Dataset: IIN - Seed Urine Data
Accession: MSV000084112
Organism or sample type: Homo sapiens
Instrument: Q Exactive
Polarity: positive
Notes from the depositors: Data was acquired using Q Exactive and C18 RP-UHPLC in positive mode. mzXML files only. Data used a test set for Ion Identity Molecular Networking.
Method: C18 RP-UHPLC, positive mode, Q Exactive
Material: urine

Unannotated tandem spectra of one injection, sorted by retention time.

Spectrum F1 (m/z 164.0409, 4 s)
m/z|相対強度
141.0249|1.000
84.9597|0.953
135.0076|0.379
164.0415|0.332
116.9971|0.249
102.9702|0.247
139.9820|0.206
100.0756|0.198
120.9808|0.142
98.9865|0.116
139.0294|0.098
116.9665|0.084
56.9652|0.079
144.9919|0.067
153.0183|0.053
119.9968|0.053
117.0546|0.048
136.0755|0.047
105.0336|0.047
69.0338|0.042
99.0440|0.041
61.0401|0.040
101.9863|0.040
141.9783|0.037
120.0807|0.024
85.0285|0.023
83.0492|0.023
147.0442|0.022

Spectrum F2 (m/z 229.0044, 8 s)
m/z|相対強度
158.9880|1.000
201.0097|0.639
186.9827|0.197
184.9651|0.110
182.9992|0.084
142.9440|0.068
168.9720|0.059
141.9591|0.058
157.9914|0.055
147.1169|0.050
61.0400|0.042
70.0654|0.040
151.0392|0.039
115.9821|0.035
200.0138|0.022
133.1011|0.021
83.0216|0.020

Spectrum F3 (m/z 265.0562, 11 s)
m/z|相対強度
163.0026|1.000
144.9920|0.338
205.0245|0.141
84.9596|0.138
181.0131|0.114
177.9669|0.069
135.0076|0.069
98.9866|0.058
116.9972|0.054
130.0497|0.049
210.0040|0.045
102.9700|0.045
101.9863|0.038
61.0400|0.031
195.9772|0.026
177.0294|0.025
119.9966|0.021

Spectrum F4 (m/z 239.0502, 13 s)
m/z|相対強度
161.0519|1.000
179.0624|0.518
197.0285|0.506
179.0180|0.415
155.0068|0.174
136.9962|0.155
143.0412|0.082
118.0461|0.061
162.0528|0.058
119.0300|0.039
198.0295|0.033
180.0634|0.031
177.9670|0.028
136.0567|0.026
180.0189|0.024

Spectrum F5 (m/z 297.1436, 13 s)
m/z|相対強度
61.0400|1.000
254.9754|0.360
147.0253|0.318
235.0088|0.315
239.1138|0.224
149.0226|0.203
193.1086|0.125
192.9863|0.065
250.9324|0.060
194.9438|0.059
148.0264|0.058
236.0091|0.053
165.0354|0.046
211.9525|0.044
255.8743|0.042
212.9367|0.040
253.9751|0.039
232.9231|0.039
254.9992|0.038
234.0098|0.037
137.0405|0.037
129.0141|0.031
130.1327|0.031
182.9586|0.028
57.9319|0.022

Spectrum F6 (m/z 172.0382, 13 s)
m/z|相対強度
149.0223|1.000
121.0276|0.595
148.0260|0.486
139.0381|0.353
120.0310|0.300
167.0329|0.265
138.0416|0.173
166.0366|0.131
119.0301|0.104
147.0250|0.084
103.0170|0.081
131.0116|0.078
130.0162|0.075
137.0406|0.055
102.0206|0.045
165.0355|0.022
159.0090|0.021

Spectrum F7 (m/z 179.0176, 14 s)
m/z|相対強度
105.0335|1.000
161.0519|0.965
154.9918|0.476
168.0137|0.363
145.9863|0.304
166.9974|0.268
132.9695|0.264
118.0461|0.261
155.0067|0.247
119.0301|0.241
159.0085|0.239
176.0026|0.222
150.9801|0.183
136.9961|0.141
136.0566|0.128
137.0407|0.115
157.9920|0.109
100.0243|0.107
150.0033|0.091
140.0410|0.089
155.9900|0.080
162.0531|0.063
116.9746|0.060
163.9969|0.060
137.9973|0.059
61.0400|0.059
146.9853|0.052
147.0248|0.052

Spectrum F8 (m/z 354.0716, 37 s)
m/z|相対強度
270.0281|1.000
226.0387|0.604
252.0177|0.498
294.0392|0.372
312.0497|0.344
244.0490|0.149
208.0280|0.125
268.0595|0.074
288.0376|0.064
143.0161|0.055
271.0317|0.052
197.0125|0.049
121.0282|0.047
177.0655|0.045
136.0618|0.042
114.0660|0.038
61.0401|0.031
227.0416|0.030
120.0806|0.029
234.0078|0.028
240.0196|0.027
115.0754|0.026
295.0422|0.026
170.1293|0.026
269.0437|0.022

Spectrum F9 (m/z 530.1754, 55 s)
m/z|相対強度
188.0706|1.000
205.0973|0.252
146.0600|0.210
189.0733|0.067
159.0923|0.024
144.0802|0.020

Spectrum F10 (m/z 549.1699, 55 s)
m/z|相対強度
188.0706|1.000
205.0971|0.244
146.0603|0.231
189.0743|0.065
159.0914|0.046
114.0660|0.024

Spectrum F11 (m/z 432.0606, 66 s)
m/z|相対強度
330.0064|1.000
224.0230|0.775
266.0449|0.441
248.0343|0.410
206.0119|0.220
311.9956|0.212
230.0231|0.165
242.0328|0.161
287.9834|0.146
348.0177|0.105
284.0550|0.038
127.0391|0.035
179.0708|0.034
331.0056|0.032
114.0664|0.031
135.0078|0.027
372.0273|0.026
210.0762|0.025
129.0549|0.025
389.1415|0.024
219.1826|0.023
224.9269|0.022
293.7447|0.021
70.0655|0.021
353.0251|0.020

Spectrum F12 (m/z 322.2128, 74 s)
m/z|相対強度
188.0705|1.000
60.0811|0.510
190.0725|0.340
247.1436|0.311
146.0600|0.120
61.0400|0.053
189.0736|0.052
236.0874|0.038
240.0163|0.032
176.0701|0.027
267.2665|0.026
144.0813|0.023
191.0753|0.023
120.0803|0.022
114.0663|0.022
180.1022|0.022
70.0655|0.021
193.0822|0.021
197.8753|0.021
106.0923|0.021
